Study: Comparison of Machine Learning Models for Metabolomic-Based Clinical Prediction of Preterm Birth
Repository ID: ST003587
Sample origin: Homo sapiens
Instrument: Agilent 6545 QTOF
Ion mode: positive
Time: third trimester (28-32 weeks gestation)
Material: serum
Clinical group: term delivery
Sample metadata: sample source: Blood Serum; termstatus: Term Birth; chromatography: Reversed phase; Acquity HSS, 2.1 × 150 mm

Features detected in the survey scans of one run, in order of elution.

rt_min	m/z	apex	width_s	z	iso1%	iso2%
1.23	267.058	5.0e2	4	-	-	-
1.23	103.054	5.0e2	3	-	-	-
1.23	135.027	5.0e2	4	-	-	-
1.23	243.141	5.0e2	3	-	-	-
1.23	251.174	4.7e2	4	-	-	-
1.23	248.113	4.6e2	2	-	-	-
1.23	108.080	4.5e2	3	-	-	-
1.23	126.067	4.1e2	2	-	-	-
1.23	311.129	3.9e2	2	-	-	-
1.23	283.128	3.8e2	2	-	-	-
1.23	176.127	3.8e2	3	-	-	-
1.23	261.145	3.6e2	2	-	-	-
1.23	170.081	3.6e2	3	-	-	-
1.23	132.066	3.6e2	2	-	-	-
1.23	162.076	3.5e2	2	-	-	-
1.23	199.144	3.4e2	2	-	-	-
1.23	366.115	3.4e2	2	-	-	-
1.23	213.000	3.3e2	4	-	-	-
1.23	266.159	3.3e2	2	-	-	-
1.24	116.106	2.1e3	3	-	-	-
1.24	344.133	2.0e3	2	-	-	-
1.24	224.127	2.0e3	3	-	-	-
1.24	148.097	1.9e3	4	-	-	-
1.24	197.089	1.7e3	4	-	-	-
1.24	200.164	1.6e3	4	-	-	-
1.24	152.031	1.5e3	3	-	-	-
1.24	104.053	1.5e3	3	-	-	-
1.24	204.063	1.5e3	3	-	-	-
1.24	184.095	1.4e3	4	-	-	-
1.24	128.070	1.4e3	3	-	-	-
1.24	172.133	1.4e3	3	-	-	-
1.24	176.091	1.3e3	3	-	-	-
1.24	124.086	1.3e3	3	-	-	-
1.24	260.112	1.2e3	3	-	-	-
1.24	299.195	1.2e3	3	-	-	-
1.24	125.071	1.1e3	4	-	-	-
1.24	247.078	1.1e3	7	-	-	-
1.24	114.091	9.2e2	3	-	-	-
1.24	254.109	8.6e2	4	-	-	-
1.24	172.169	8.5e2	3	-	-	-
1.24	130.526	8.5e2	5	-	-	-
1.24	185.165	8.2e2	3	-	-	-
1.24	122.096	7.6e2	4	-	-	-
1.24	189.126	7.2e2	2	-	-	-
1.24	152.107	6.8e2	2	-	-	-
1.24	315.190	6.7e2	3	-	-	-
1.24	184.058	6.6e2	4	-	-	-
1.24	216.122	6.6e2	4	-	-	-
1.24	259.128	6.4e2	3	-	-	-
1.24	191.021	6.3e2	5	-	-	-
1.24	213.036	6.3e2	4	-	-	-
1.24	214.108	6.2e2	4	-	-	-
1.24	234.098	6.0e2	3	-	-	-
1.24	174.080	6.0e2	7	-	-	-
1.24	318.118	6.0e2	2	-	-	-
1.24	287.195	5.9e2	5	-	-	-
1.24	214.142	5.9e2	7	-	-	-
1.24	142.122	5.4e2	4	-	-	-
1.24	307.186	5.2e2	4	-	-	-
1.24	351.276	5.1e2	2	-	-	-
1.24	326.242	5.1e2	4	-	-	-
1.24	227.139	5.0e2	4	-	-	-
1.24	326.122	4.9e2	2	-	-	-
1.24	56.049	4.9e2	2	-	-	-
1.24	110.070	4.8e2	4	-	-	-
1.24	357.164	4.7e2	2	-	-	-
1.24	168.101	4.7e2	4	-	-	-
1.24	245.153	4.5e2	2	-	-	-
1.24	188.060	4.5e2	5	-	-	-
1.24	306.049	4.4e2	3	-	-	-
1.24	206.139	4.3e2	2	-	-	-
1.24	230.111	4.1e2	2	-	-	-
1.24	98.096	4.1e2	3	-	-	-
1.24	397.300	4.1e2	2	-	-	-
1.24	179.118	3.8e2	3	-	-	-
1.24	247.130	3.7e2	2	-	-	-
1.24	428.072	3.7e2	1	-	-	-
1.24	229.974	3.6e2	3	-	-	-
1.24	282.119	3.5e2	4	-	-	-
1.24	316.135	2.1e3	4	1	15	-
1.24	218.174	1.9e3	4	-	-	-
1.24	138.091	1.8e3	4	-	-	-
1.24	311.195	1.8e3	4	1	19	-
1.24	89.070	1.3e3	5	-	-	-
1.24	153.065	1.3e3	15	-	-	-
1.24	217.102	1.2e3	7	-	-	-
1.24	134.117	1.1e3	3	-	-	-
1.24	246.206	1.1e3	4	-	-	-
1.24	240.122	9.6e2	3	-	-	-
1.24	215.139	8.7e2	3	-	-	-
1.24	157.097	8.2e2	3	-	-	-
1.24	210.112	8.2e2	6	-	-	-
1.24	225.159	7.9e2	4	-	-	-
1.24	84.044	7.9e2	4	-	-	-
1.24	298.178	7.9e2	2	-	-	-
1.24	258.133	7.6e2	4	-	-	-
1.24	225.124	7.5e2	5	-	-	-
1.24	110.059	7.5e2	3	-	-	-
1.24	228.123	7.0e2	5	-	-	-
1.24	139.075	6.7e2	4	-	-	-
